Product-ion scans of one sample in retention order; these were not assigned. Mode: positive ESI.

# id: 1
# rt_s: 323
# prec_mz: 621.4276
Ion at 351.961, int. 15
Ion at 353.954, int. 15
Ion at 393.968, int. 17
Ion at 413.976, int. 14
Ion at 455.985, int. 22
Ion at 475.998, int. 31
Ion at 477.991, int. 48
Ion at 540.006, int. 100
Ion at 541.017, int. 13
Ion at 558.015, int. 33

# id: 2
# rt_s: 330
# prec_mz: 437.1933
Ion at 128.952, int. 1
Ion at 220.934, int. 2
Ion at 232.917, int. 2
Ion at 259.093, int. 2
Ion at 289.008, int. 2
Ion at 303.920, int. 2
Ion at 310.933, int. 2
Ion at 319.087, int. 2
Ion at 370.797, int. 2
Ion at 437.193, int. 100

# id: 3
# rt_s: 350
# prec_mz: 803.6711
Ion at 182.951, int. 10
Ion at 184.075, int. 100
Ion at 185.078, int. 11
Ion at 264.945, int. 11
Ion at 464.792, int. 10
Ion at 475.698, int. 14
Ion at 497.286, int. 9
Ion at 585.356, int. 10
Ion at 664.848, int. 10
Ion at 785.663, int. 12

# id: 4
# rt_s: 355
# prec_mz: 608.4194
Ion at 275.200, int. 4
Ion at 339.269, int. 5
Ion at 357.280, int. 100
Ion at 358.284, int. 31
Ion at 359.288, int. 5
Ion at 431.249, int. 14
Ion at 432.252, int. 6
Ion at 449.259, int. 26
Ion at 450.261, int. 9
Ion at 467.270, int. 13

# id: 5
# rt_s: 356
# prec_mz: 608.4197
Ion at 221.158, int. 5
Ion at 339.271, int. 5
Ion at 357.280, int. 100
Ion at 358.283, int. 27
Ion at 412.273, int. 7
Ion at 431.248, int. 13
Ion at 449.257, int. 31
Ion at 450.262, int. 8
Ion at 467.271, int. 12
Ion at 468.271, int. 4

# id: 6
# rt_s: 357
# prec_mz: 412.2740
Ion at 121.104, int. 10
Ion at 147.118, int. 9
Ion at 149.134, int. 9
Ion at 161.135, int. 8
Ion at 209.154, int. 9
Ion at 221.153, int. 11
Ion at 247.167, int. 12
Ion at 357.280, int. 100
Ion at 358.282, int. 22
Ion at 395.231, int. 10

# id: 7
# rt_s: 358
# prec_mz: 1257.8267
Ion at 473.241, int. 100
Ion at 474.244, int. 27
Ion at 475.240, int. 27
Ion at 476.237, int. 6
Ion at 477.247, int. 2
Ion at 830.564, int. 3
Ion at 865.539, int. 6
Ion at 866.536, int. 3
Ion at 867.539, int. 2

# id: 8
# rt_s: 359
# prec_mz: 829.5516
Ion at 184.074, int. 8
Ion at 415.280, int. 16
Ion at 416.291, int. 3
Ion at 437.195, int. 25
Ion at 437.265, int. 100
Ion at 438.200, int. 6
Ion at 438.267, int. 26
Ion at 439.274, int. 5
Ion at 450.268, int. 4
Ion at 825.535, int. 3

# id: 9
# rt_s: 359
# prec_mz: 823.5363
Ion at 184.076, int. 11
Ion at 431.264, int. 22
Ion at 432.280, int. 17
Ion at 437.193, int. 9
Ion at 437.259, int. 16
Ion at 610.868, int. 7
Ion at 627.399, int. 15
Ion at 627.891, int. 23
Ion at 628.401, int. 12
Ion at 823.537, int. 100

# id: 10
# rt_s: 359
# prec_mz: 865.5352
Ion at 80.949, int. 14
Ion at 82.946, int. 18
Ion at 338.135, int. 6
Ion at 357.283, int. 9
Ion at 437.267, int. 37
Ion at 438.273, int. 9
Ion at 473.239, int. 100
Ion at 474.244, int. 22
Ion at 475.241, int. 42
Ion at 613.902, int. 7

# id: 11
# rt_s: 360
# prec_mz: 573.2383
Ion at 110.073, int. 10
Ion at 415.295, int. 10
Ion at 437.266, int. 100
Ion at 438.263, int. 12
Ion at 450.262, int. 12
Ion at 505.250, int. 24
Ion at 513.092, int. 9
Ion at 524.110, int. 11
Ion at 547.221, int. 11
Ion at 573.239, int. 13

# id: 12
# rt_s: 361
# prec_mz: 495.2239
Ion at 83.063, int. 12
Ion at 166.941, int. 9
Ion at 250.194, int. 11
Ion at 301.999, int. 15
Ion at 357.277, int. 11
Ion at 399.041, int. 9
Ion at 413.411, int. 10
Ion at 437.259, int. 100
Ion at 438.271, int. 19
Ion at 449.255, int. 30

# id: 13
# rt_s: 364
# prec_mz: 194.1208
Ion at 93.068, int. 7
Ion at 107.049, int. 86
Ion at 108.054, int. 7
Ion at 132.003, int. 10
Ion at 133.068, int. 7
Ion at 135.045, int. 100
Ion at 150.118, int. 5
Ion at 174.112, int. 10
Ion at 178.136, int. 6
Ion at 192.065, int. 8

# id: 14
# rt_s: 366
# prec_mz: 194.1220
Ion at 93.070, int. 6
Ion at 103.058, int. 8
Ion at 106.075, int. 7
Ion at 107.052, int. 57
Ion at 108.868, int. 6
Ion at 131.952, int. 7
Ion at 135.045, int. 100
Ion at 152.087, int. 6
Ion at 179.037, int. 6
Ion at 192.136, int. 11

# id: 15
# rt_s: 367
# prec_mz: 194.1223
Ion at 107.049, int. 59
Ion at 107.080, int. 7
Ion at 108.051, int. 6
Ion at 112.032, int. 6
Ion at 121.041, int. 8
Ion at 133.072, int. 8
Ion at 135.046, int. 100
Ion at 136.052, int. 16
Ion at 138.958, int. 7
Ion at 164.121, int. 6

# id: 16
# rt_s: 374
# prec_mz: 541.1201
Ion at 148.960, int. 10
Ion at 159.121, int. 19
Ion at 200.953, int. 33
Ion at 226.875, int. 17
Ion at 241.092, int. 12
Ion at 287.005, int. 10
Ion at 302.932, int. 11
Ion at 344.969, int. 16
Ion at 504.821, int. 11
Ion at 541.123, int. 100

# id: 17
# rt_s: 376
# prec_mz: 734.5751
Ion at 86.095, int. 10
Ion at 120.989, int. 12
Ion at 128.953, int. 13
Ion at 184.074, int. 100
Ion at 184.887, int. 9
Ion at 200.953, int. 12
Ion at 226.952, int. 16
Ion at 281.925, int. 9
Ion at 326.910, int. 12
Ion at 418.819, int. 8

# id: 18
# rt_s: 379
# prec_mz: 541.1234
Ion at 158.970, int. 6
Ion at 166.036, int. 5
Ion at 200.960, int. 13
Ion at 226.890, int. 8
Ion at 236.935, int. 5
Ion at 239.017, int. 7
Ion at 301.070, int. 9
Ion at 455.226, int. 6
Ion at 517.228, int. 6
Ion at 541.122, int. 100

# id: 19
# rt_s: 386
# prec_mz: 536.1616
Ion at 149.048, int. 21
Ion at 256.262, int. 24
Ion at 281.052, int. 57
Ion at 283.047, int. 17
Ion at 299.062, int. 100
Ion at 300.064, int. 20
Ion at 301.060, int. 18
Ion at 344.973, int. 45
Ion at 415.035, int. 28
Ion at 416.042, int. 28

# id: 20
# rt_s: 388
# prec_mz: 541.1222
Ion at 90.979, int. 7
Ion at 149.049, int. 5
Ion at 167.058, int. 5
Ion at 200.951, int. 21
Ion at 202.959, int. 5
Ion at 299.062, int. 7
Ion at 301.062, int. 5
Ion at 342.023, int. 4
Ion at 361.035, int. 4
Ion at 541.122, int. 100

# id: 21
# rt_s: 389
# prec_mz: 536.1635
Ion at 91.055, int. 23
Ion at 148.066, int. 17
Ion at 149.049, int. 20
Ion at 151.043, int. 16
Ion at 223.071, int. 29
Ion at 252.275, int. 18
Ion at 281.054, int. 24
Ion at 283.046, int. 17
Ion at 299.062, int. 100
Ion at 416.051, int. 17

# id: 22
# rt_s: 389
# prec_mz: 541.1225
Ion at 91.053, int. 5
Ion at 167.057, int. 4
Ion at 169.056, int. 4
Ion at 200.952, int. 20
Ion at 264.272, int. 7
Ion at 299.068, int. 5
Ion at 301.061, int. 6
Ion at 302.067, int. 4
Ion at 346.974, int. 4
Ion at 541.122, int. 100

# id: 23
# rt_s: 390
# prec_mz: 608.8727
Ion at 136.074, int. 12
Ion at 160.925, int. 9
Ion at 200.955, int. 100
Ion at 201.056, int. 12
Ion at 280.898, int. 10
Ion at 338.139, int. 10
Ion at 366.799, int. 10
Ion at 376.228, int. 10
Ion at 401.272, int. 11
Ion at 539.192, int. 9

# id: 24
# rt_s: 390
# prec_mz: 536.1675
Ion at 147.068, int. 17
Ion at 149.046, int. 17
Ion at 167.056, int. 26
Ion at 281.053, int. 44
Ion at 299.062, int. 100
Ion at 300.058, int. 20
Ion at 301.058, int. 18
Ion at 326.978, int. 24
Ion at 344.978, int. 18
Ion at 359.029, int. 23

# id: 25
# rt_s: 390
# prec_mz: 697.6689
Ion at 128.955, int. 16
Ion at 182.092, int. 18
Ion at 184.886, int. 11
Ion at 274.943, int. 11
Ion at 360.327, int. 100
Ion at 361.324, int. 13
Ion at 363.966, int. 12
Ion at 559.388, int. 11
Ion at 614.126, int. 12
Ion at 694.438, int. 11

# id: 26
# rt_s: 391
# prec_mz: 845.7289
Ion at 86.098, int. 14
Ion at 126.052, int. 14
Ion at 184.076, int. 100
Ion at 185.074, int. 14
Ion at 186.076, int. 11
Ion at 264.272, int. 23
Ion at 668.593, int. 13
Ion at 782.634, int. 11
Ion at 785.588, int. 11
Ion at 792.586, int. 13

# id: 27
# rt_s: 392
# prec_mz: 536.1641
Ion at 147.065, int. 34
Ion at 149.044, int. 25
Ion at 167.055, int. 58
Ion at 200.954, int. 28
Ion at 239.096, int. 20
Ion at 281.053, int. 52
Ion at 299.062, int. 100
Ion at 344.983, int. 25
Ion at 355.070, int. 18
Ion at 416.035, int. 23

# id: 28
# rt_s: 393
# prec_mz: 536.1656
Ion at 147.067, int. 21
Ion at 149.045, int. 28
Ion at 167.052, int. 21
Ion at 223.063, int. 22
Ion at 281.051, int. 42
Ion at 299.063, int. 100
Ion at 300.068, int. 21
Ion at 344.977, int. 18
Ion at 345.979, int. 17
Ion at 415.038, int. 19

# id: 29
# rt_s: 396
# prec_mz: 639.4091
Ion at 90.980, int. 23
Ion at 158.968, int. 18
Ion at 164.941, int. 9
Ion at 183.111, int. 10
Ion at 252.873, int. 9
Ion at 253.273, int. 11
Ion at 283.265, int. 15
Ion at 298.023, int. 9
Ion at 637.120, int. 9
Ion at 639.409, int. 100

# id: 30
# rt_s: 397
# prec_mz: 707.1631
Ion at 90.977, int. 16
Ion at 98.987, int. 10
Ion at 110.079, int. 10
Ion at 125.001, int. 9
Ion at 174.955, int. 9
Ion at 184.077, int. 85
Ion at 235.177, int. 12
Ion at 439.076, int. 11
Ion at 485.248, int. 11
Ion at 707.171, int. 100

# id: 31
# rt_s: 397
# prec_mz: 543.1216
Ion at 121.024, int. 3
Ion at 200.952, int. 27
Ion at 302.910, int. 3
Ion at 311.295, int. 4
Ion at 348.912, int. 4
Ion at 406.367, int. 3
Ion at 434.308, int. 3
Ion at 528.480, int. 3
Ion at 541.122, int. 100
Ion at 543.118, int. 38

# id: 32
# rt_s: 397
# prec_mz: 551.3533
Ion at 128.952, int. 6
Ion at 147.112, int. 8
Ion at 193.008, int. 6
Ion at 203.904, int. 8
Ion at 217.068, int. 6
Ion at 259.123, int. 10
Ion at 345.239, int. 9
Ion at 430.429, int. 6
Ion at 548.397, int. 10
Ion at 551.359, int. 100

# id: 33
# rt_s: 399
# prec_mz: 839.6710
Ion at 184.073, int. 100
Ion at 362.925, int. 26
Ion at 654.615, int. 15
Ion at 656.601, int. 39
Ion at 657.594, int. 23
Ion at 778.599, int. 21
Ion at 780.591, int. 31
Ion at 781.597, int. 29
Ion at 782.582, int. 20
Ion at 839.662, int. 25

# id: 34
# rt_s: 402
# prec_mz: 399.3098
Ion at 82.064, int. 11
Ion at 184.892, int. 11
Ion at 195.064, int. 11
Ion at 209.984, int. 11
Ion at 231.082, int. 7
Ion at 264.034, int. 15
Ion at 264.266, int. 8
Ion at 311.197, int. 10
Ion at 361.231, int. 7
Ion at 399.310, int. 100

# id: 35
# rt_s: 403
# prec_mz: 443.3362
Ion at 128.952, int. 18
Ion at 171.120, int. 10
Ion at 174.979, int. 7
Ion at 184.890, int. 16
Ion at 267.102, int. 8
Ion at 273.055, int. 10
Ion at 288.184, int. 9
Ion at 399.116, int. 10
Ion at 404.999, int. 7
Ion at 443.334, int. 100

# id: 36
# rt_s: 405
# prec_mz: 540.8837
Ion at 149.046, int. 11
Ion at 200.954, int. 100
Ion at 256.267, int. 17
Ion at 281.060, int. 11
Ion at 282.278, int. 13
Ion at 283.057, int. 11
Ion at 283.266, int. 10
Ion at 299.068, int. 12
Ion at 311.295, int. 18
Ion at 539.341, int. 13

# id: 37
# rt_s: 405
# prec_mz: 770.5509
Ion at 184.075, int. 100
Ion at 226.949, int. 44
Ion at 280.920, int. 7
Ion at 362.929, int. 18
Ion at 430.917, int. 9
Ion at 433.272, int. 7
Ion at 633.582, int. 7
Ion at 711.513, int. 9
Ion at 766.997, int. 7
Ion at 767.830, int. 7

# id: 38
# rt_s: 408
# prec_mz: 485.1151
Ion at 109.105, int. 35
Ion at 128.955, int. 28
Ion at 214.995, int. 28
Ion at 256.275, int. 49
Ion at 257.269, int. 32
Ion at 335.191, int. 35
Ion at 437.264, int. 100
Ion at 438.262, int. 29
Ion at 447.301, int. 39
Ion at 485.114, int. 81

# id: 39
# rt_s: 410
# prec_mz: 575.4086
Ion at 139.118, int. 10
Ion at 184.890, int. 12
Ion at 200.948, int. 28
Ion at 284.265, int. 9
Ion at 305.164, int. 9
Ion at 374.870, int. 9
Ion at 538.529, int. 8
Ion at 572.282, int. 8
Ion at 573.497, int. 8
Ion at 575.414, int. 100

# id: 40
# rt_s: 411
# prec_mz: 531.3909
Ion at 158.966, int. 21
Ion at 175.147, int. 5
Ion at 200.954, int. 8
Ion at 226.952, int. 11
Ion at 256.275, int. 6
Ion at 261.068, int. 8
Ion at 283.267, int. 20
Ion at 358.998, int. 6
Ion at 494.267, int. 6
Ion at 531.384, int. 100

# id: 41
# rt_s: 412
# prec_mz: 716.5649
Ion at 174.957, int. 13
Ion at 184.076, int. 79
Ion at 200.951, int. 46
Ion at 242.945, int. 12
Ion at 252.273, int. 13
Ion at 264.271, int. 100
Ion at 265.274, int. 13
Ion at 310.926, int. 27
Ion at 378.918, int. 27
Ion at 520.514, int. 29

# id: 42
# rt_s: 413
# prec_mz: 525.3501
Ion at 184.891, int. 26
Ion at 250.802, int. 9
Ion at 252.879, int. 48
Ion at 283.175, int. 9
Ion at 499.372, int. 9
Ion at 507.386, int. 12
Ion at 522.594, int. 19
Ion at 522.772, int. 12
Ion at 523.604, int. 20
Ion at 525.352, int. 100

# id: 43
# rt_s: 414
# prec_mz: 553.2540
Ion at 158.966, int. 9
Ion at 171.030, int. 7
Ion at 252.269, int. 7
Ion at 282.279, int. 7
Ion at 298.352, int. 7
Ion at 419.183, int. 14
Ion at 420.189, int. 7
Ion at 550.630, int. 72
Ion at 551.629, int. 27
Ion at 553.257, int. 100

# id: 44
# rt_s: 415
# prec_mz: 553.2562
Ion at 90.979, int. 8
Ion at 216.927, int. 5
Ion at 226.955, int. 5
Ion at 241.142, int. 3
Ion at 419.192, int. 9
Ion at 420.187, int. 7
Ion at 437.262, int. 5
Ion at 550.625, int. 43
Ion at 551.630, int. 23
Ion at 553.256, int. 100

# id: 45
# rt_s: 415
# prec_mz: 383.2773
Ion at 95.085, int. 5
Ion at 102.041, int. 4
Ion at 139.079, int. 6
Ion at 181.025, int. 5
Ion at 184.074, int. 4
Ion at 322.244, int. 4
Ion at 323.124, int. 5
Ion at 324.178, int. 7
Ion at 381.326, int. 4
Ion at 383.279, int. 100

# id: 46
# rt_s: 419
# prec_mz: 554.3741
Ion at 158.965, int. 13
Ion at 216.925, int. 11
Ion at 216.953, int. 7
Ion at 226.950, int. 8
Ion at 285.113, int. 6
Ion at 376.070, int. 8
Ion at 446.914, int. 6
Ion at 550.627, int. 9
Ion at 551.635, int. 54
Ion at 554.372, int. 100

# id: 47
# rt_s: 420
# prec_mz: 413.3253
Ion at 184.055, int. 8
Ion at 185.134, int. 9
Ion at 250.919, int. 9
Ion at 276.974, int. 9
Ion at 346.790, int. 8
Ion at 372.175, int. 10
Ion at 372.252, int. 7
Ion at 388.282, int. 8
Ion at 411.294, int. 8
Ion at 413.321, int. 100

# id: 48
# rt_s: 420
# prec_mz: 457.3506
Ion at 164.946, int. 5
Ion at 184.888, int. 8
Ion at 185.890, int. 10
Ion at 227.207, int. 8
Ion at 252.880, int. 10
Ion at 315.148, int. 6
Ion at 381.229, int. 5
Ion at 417.219, int. 5
Ion at 455.348, int. 8
Ion at 457.351, int. 100

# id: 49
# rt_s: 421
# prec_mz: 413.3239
Ion at 84.063, int. 8
Ion at 91.056, int. 9
Ion at 125.003, int. 9
Ion at 179.108, int. 7
Ion at 184.069, int. 7
Ion at 184.889, int. 9
Ion at 225.032, int. 8
Ion at 278.286, int. 6
Ion at 371.160, int. 15
Ion at 413.326, int. 100

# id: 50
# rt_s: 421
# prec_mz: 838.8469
Ion at 184.075, int. 50
Ion at 200.953, int. 12
Ion at 226.954, int. 100
Ion at 362.934, int. 21
Ion at 430.917, int. 18
Ion at 654.615, int. 12
Ion at 656.590, int. 19
Ion at 657.603, int. 16
Ion at 778.607, int. 13
Ion at 780.596, int. 22

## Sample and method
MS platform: maXis
Time: 72 h anaerobic incubation
Extract: methanol
Strain: Clostridium sp. 7_2_43FAA
Medium: fecal culture medium with bile salts
Run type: medium control
Method: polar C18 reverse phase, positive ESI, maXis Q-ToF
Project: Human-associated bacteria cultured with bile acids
